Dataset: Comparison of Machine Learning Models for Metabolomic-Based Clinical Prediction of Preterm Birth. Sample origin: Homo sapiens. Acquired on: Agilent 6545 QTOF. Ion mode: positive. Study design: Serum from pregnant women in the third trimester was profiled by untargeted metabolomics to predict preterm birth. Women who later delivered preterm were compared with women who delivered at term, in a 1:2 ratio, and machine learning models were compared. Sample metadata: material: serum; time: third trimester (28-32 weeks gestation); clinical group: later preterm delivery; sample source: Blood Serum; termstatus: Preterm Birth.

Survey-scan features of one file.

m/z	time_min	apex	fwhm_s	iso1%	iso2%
521.263	7.44	2.8e4	3	17	3
303.111	7.44	2.3e4	5	7	1
490.222	7.44	1.0e4	3	23	5
538.253	7.44	5.2e3	3	21	-
219.159	7.44	4.6e3	4	12	-
201.148	7.44	1.3e4	4	9	-
246.119	7.44	5.9e3	3	23	-
320.101	7.44	3.8e3	5	13	-
283.151	7.45	1.8e4	4	11	-
131.001	7.45	4.6e3	7	-	-
149.570	7.46	2.0e4	7	-	-
289.141	7.48	6.8e3	3	13	-
387.235	7.48	3.5e3	7	21	-
263.161	7.51	5.2e3	4	15	-
407.203	7.56	4.6e3	3	16	-
207.135	7.56	3.8e3	4	11	-
239.125	7.60	8.4e3	4	10	-
192.139	7.61	3.6e4	3	9	-
214.120	7.61	3.2e4	3	8	-
505.334	7.65	7.0e3	6	20	-
355.209	7.69	3.7e4	6	11	1
250.178	7.71	5.9e4	8	8	1
228.196	7.71	4.4e3	8	-	-
259.093	7.74	6.9e3	4	13	-
311.183	7.75	2.1e5	3	11	1
271.190	7.75	1.0e4	3	11	-
289.201	7.75	8.5e3	3	13	-
451.229	7.76	6.4e3	3	17	-
81.520	7.79	4.1e3	104	-	-
158.154	7.85	2.4e4	3	6	-
483.256	7.86	1.9e4	3	17	2
411.198	7.87	2.7e4	3	12	2
230.248	7.87	5.2e3	5	13	-
241.029	7.95	6.1e3	4	13	-
149.514	7.95	5.6e3	4	-	-
170.028	7.96	8.4e3	4	17	-
224.074	7.97	6.1e3	4	11	-
407.204	7.98	5.9e4	3	14	2
271.188	8.01	1.5e4	4	10	-
61.007	8.03	7.1e3	104	-	-
297.167	8.07	1.0e4	4	12	-
407.203	8.12	3.8e4	3	13	2
425.214	8.13	6.5e4	3	13	2
403.232	8.13	4.9e3	3	19	-
221.093	8.13	4.0e3	4	17	-
369.224	8.17	4.8e3	3	16	-
263.161	8.21	5.1e3	5	17	-
220.134	8.24	1.7e5	3	9	1
253.141	8.24	7.2e3	3	12	-
563.375	8.24	5.3e3	7	28	-
174.128	8.25	4.6e4	3	8	-
275.122	8.25	4.0e3	3	12	-
405.187	8.25	3.5e3	4	18	-
409.162	8.26	3.0e4	3	16	2
351.215	8.29	3.9e3	3	-	-
391.209	8.29	5.3e4	3	14	-
325.199	8.30	2.4e5	3	13	1
285.206	8.30	1.6e4	3	12	-
303.216	8.30	1.2e4	3	14	-
191.599	8.30	3.8e3	4	19	-
172.169	8.33	1.8e4	3	8	-
204.090	8.38	7.1e3	4	22	-
391.209	8.38	5.6e5	3	21	2
759.428	8.38	3.0e4	2	28	5
386.253	8.38	1.9e4	2	16	2
369.226	8.38	1.8e4	3	15	2
351.216	8.38	1.5e4	3	15	3
407.182	8.38	4.2e3	3	16	-
263.161	8.38	4.0e3	3	14	-
277.179	8.40	4.1e3	4	19	-
245.079	8.41	1.2e5	4	8	1
149.024	8.41	1.9e4	3	7	-
177.055	8.41	6.9e3	3	10	-
223.097	8.41	4.6e3	3	11	-
299.182	8.43	3.9e3	4	14	-
417.247	8.46	5.4e3	4	18	-
439.230	8.46	7.0e4	4	14	2
228.101	8.47	3.6e3	5	25	-
339.177	8.52	1.0e4	3	13	-
461.307	8.52	3.5e3	9	26	-
209.153	8.52	3.5e3	4	13	-
222.149	8.54	1.3e5	3	8	1
176.143	8.54	5.6e3	3	14	-
437.193	8.59	1.4e4	3	19	3
417.281	8.60	4.3e3	9	19	-
277.177	8.67	9.3e3	4	12	-
339.213	8.67	4.6e3	3	16	-
311.183	8.70	2.7e5	4	12	1
289.201	8.70	8.3e3	3	13	-
383.240	8.71	1.1e5	4	14	1
621.417	8.79	3.6e3	7	27	-
391.209	8.81	2.4e5	4	17	1
431.263	8.82	9.5e3	3	17	4
453.246	8.83	9.2e4	3	15	2
235.109	8.83	4.7e3	4	22	-
413.252	8.83	3.7e3	3	18	-
412.321	8.85	1.8e5	5	23	2
409.175	8.85	6.7e4	3	12	1
339.214	8.85	2.4e4	3	12	1
387.192	8.85	5.8e3	3	15	-
